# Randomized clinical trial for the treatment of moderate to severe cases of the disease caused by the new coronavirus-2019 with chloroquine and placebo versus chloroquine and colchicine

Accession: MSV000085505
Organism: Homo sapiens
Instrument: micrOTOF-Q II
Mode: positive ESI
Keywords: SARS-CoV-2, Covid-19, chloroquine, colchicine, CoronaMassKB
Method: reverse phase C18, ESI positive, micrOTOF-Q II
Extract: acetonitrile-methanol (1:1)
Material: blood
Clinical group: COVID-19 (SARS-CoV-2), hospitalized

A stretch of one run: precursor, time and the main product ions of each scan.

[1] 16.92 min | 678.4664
124.998: 450; 184.075: 809; 376.028: 320; 385.157: 328; 426.781: 366; 522.746: 351; 579.398: 343; 586.153: 351; 616.897: 275; 678.470: 9999

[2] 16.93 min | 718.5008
102.052: 391; 124.995: 548; 388.375: 313; 398.166: 313; 487.032: 321; 549.816: 313; 550.253: 337; 606.803: 321; 612.727: 321; 718.503: 9999

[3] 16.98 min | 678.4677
124.995: 997; 184.077: 455; 329.153: 430; 362.281: 412; 487.260: 550; 557.137: 370; 576.889: 370; 605.514: 387; 662.465: 455; 678.468: 9999

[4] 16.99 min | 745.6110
125.002: 1193; 345.021: 1164; 369.038: 1449; 436.266: 1250; 574.338: 1363; 603.956: 1164; 665.686: 1164; 719.270: 1278; 743.540: 1363; 745.606: 9999

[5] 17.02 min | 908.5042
284.002: 4909; 300.135: 5180; 305.989: 9999; 317.108: 3840; 321.005: 3481; 323.082: 4375; 353.143: 3659; 625.495: 3928; 718.312: 3571; 875.544: 5268

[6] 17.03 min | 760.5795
176.869: 836; 306.903: 688; 322.001: 985; 326.002: 799; 432.718: 799; 452.277: 892; 504.889: 818; 620.177: 1003; 758.621: 1003; 760.585: 9999

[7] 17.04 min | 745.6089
184.079: 9999; 330.999: 9002; 332.155: 7999; 393.119: 9168; 573.866: 6836; 580.816: 7002; 609.772: 7667; 663.038: 7169; 668.258: 6836; 743.254: 7169

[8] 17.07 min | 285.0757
114.023: 283; 120.075: 276; 125.024: 387; 143.058: 311; 151.084: 297; 154.032: 338; 165.017: 283; 255.088: 338; 257.076: 428; 285.077: 9999

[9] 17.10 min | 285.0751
114.004: 324; 118.057: 1200; 119.065: 355; 126.015: 355; 127.015: 332; 132.064: 363; 138.999: 379; 163.998: 292; 283.197: 292; 285.074: 9999

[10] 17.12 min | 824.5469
120.075: 7501; 209.187: 7117; 264.269: 8078; 298.993: 8462; 448.186: 7117; 518.202: 6925; 530.360: 9999; 562.280: 6925; 760.680: 7501; 766.491: 8078

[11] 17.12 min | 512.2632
107.085: 3100; 125.015: 3332; 133.083: 3567; 313.196: 3488; 322.281: 3410; 327.203: 9999; 339.271: 3567; 340.281: 4572; 346.904: 3720; 415.288: 3952

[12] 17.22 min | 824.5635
284.134: 6801; 307.024: 6000; 316.971: 9999; 427.335: 7797; 440.096: 7001; 464.914: 5800; 477.224: 6401; 547.349: 5800; 577.025: 8197; 769.770: 6000
